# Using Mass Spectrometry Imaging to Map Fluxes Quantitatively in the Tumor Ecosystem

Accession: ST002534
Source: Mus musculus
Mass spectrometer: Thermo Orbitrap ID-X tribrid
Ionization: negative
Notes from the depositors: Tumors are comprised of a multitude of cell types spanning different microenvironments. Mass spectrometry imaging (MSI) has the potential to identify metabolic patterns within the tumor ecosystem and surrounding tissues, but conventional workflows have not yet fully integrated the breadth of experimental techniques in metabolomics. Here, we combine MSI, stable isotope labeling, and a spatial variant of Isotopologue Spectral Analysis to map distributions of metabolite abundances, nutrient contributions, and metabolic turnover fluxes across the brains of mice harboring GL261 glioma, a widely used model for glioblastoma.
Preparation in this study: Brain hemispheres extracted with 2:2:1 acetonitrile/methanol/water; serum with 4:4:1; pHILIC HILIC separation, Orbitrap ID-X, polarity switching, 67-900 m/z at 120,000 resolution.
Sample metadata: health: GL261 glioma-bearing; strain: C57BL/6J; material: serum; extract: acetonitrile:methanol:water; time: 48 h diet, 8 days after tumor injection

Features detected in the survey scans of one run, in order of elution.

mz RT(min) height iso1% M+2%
214.937 10.87 1.9e4 - -
584.940 10.87 5.5e3 - -
95.952 10.87 5.1e3 - -
713.841 10.87 3.4e3 - -
570.850 10.90 1.4e4 - -
564.842 10.90 5.2e3 - -
330.912 10.90 5.1e3 - -
482.846 10.90 3.0e3 - -
174.962 10.94 2.3e4 - -
608.885 10.94 6.8e3 - -
175.933 10.94 6.6e3 - -
158.925 10.94 4.8e3 - -
294.890 10.94 4.5e3 - -
318.859 10.98 1.1e4 - -
350.910 10.98 5.9e3 - -
101.025 10.98 4.4e3 - -
255.226 10.98 4.2e3 - -
746.814 11.02 6.7e3 - -
175.962 11.02 6.4e3 - -
594.795 11.02 3.9e3 - -
281.251 11.05 1.1e4 22 -
648.823 11.05 4.8e3 - -
96.962 11.05 3.9e3 - -
235.923 11.05 3.7e3 - -
450.878 11.05 3.3e3 - -
214.939 11.09 1.1e4 - -
199.170 11.09 1.1e4 - -
350.936 11.09 5.1e3 - -
185.155 11.09 4.4e3 - -
212.979 11.09 3.2e3 - -
342.820 11.09 3.0e3 - -
116.072 11.13 1.0e4 - -
224.985 11.13 5.5e3 - -
118.993 11.16 5.4e3 - -
809.258 11.20 9.6e3 60 -
252.936 11.20 7.7e3 - -
710.885 11.20 5.2e3 - -
698.912 11.20 4.5e3 - -
699.895 11.20 3.4e3 - -
611.912 11.24 6.4e3 - -
610.930 11.24 6.2e3 - -
599.939 11.24 5.6e3 - -
161.045 11.24 3.1e3 - -
237.127 11.24 3.0e3 - -
174.961 11.28 3.2e4 - -
78.960 11.28 1.6e4 - -
166.056 11.28 4.7e3 - -
85.029 11.28 4.1e3 - -
694.974 11.28 4.1e3 - -
848.956 11.28 3.6e3 - -
220.147 11.28 3.1e3 - -
125.900 11.31 1.1e4 - -
191.020 11.31 9.1e3 - -
138.936 11.31 6.6e3 - -
337.822 11.31 4.5e3 - -
841.079 11.31 3.3e3 - -
843.044 11.31 3.2e3 - -
672.992 11.35 3.9e4 10 5
343.045 11.35 3.4e4 7 -
146.102 11.35 8.6e3 - -
365.026 11.35 5.6e3 - -
497.028 11.35 5.3e3 - -
145.102 11.35 5.1e3 - -
343.032 11.35 4.9e3 - -
191.021 11.35 4.9e3 - -
185.091 11.35 4.5e3 - -
819.098 11.35 4.5e3 - -
145.102 11.35 4.3e3 - -
255.226 11.35 4.1e3 - -
85.030 11.35 3.2e3 - -
157.124 11.39 8.7e4 - -
665.116 11.39 7.8e3 - -
317.863 11.39 7.0e3 26 -
199.172 11.39 6.2e3 - -
585.010 11.39 6.1e3 - -
80.965 11.39 5.8e3 - -
696.951 11.39 5.1e3 - -
523.930 11.39 4.8e3 - -
313.186 11.39 3.7e3 - -
669.054 11.39 3.2e3 - -
174.969 11.39 3.1e3 - -
327.346 11.39 2.9e3 - -
76.970 11.42 5.4e4 - -
93.009 11.42 7.2e3 - -
145.102 11.42 5.2e3 - -
68.996 11.42 3.9e3 - -
522.947 11.42 3.8e3 - -
134.047 11.42 3.7e3 - -
596.001 11.42 3.6e3 - -
511.956 11.46 4.4e3 - -
683.982 11.46 4.0e3 - -
255.226 11.46 4.0e3 - -
107.935 11.46 3.5e3 - -
282.252 11.46 3.2e3 - -
534.922 11.50 3.1e3 - -
234.928 11.50 3.1e3 - -
760.975 11.50 3.0e3 - -
174.961 11.53 3.5e4 - -
293.176 11.53 1.8e4 - -
118.993 11.53 1.4e4 - -
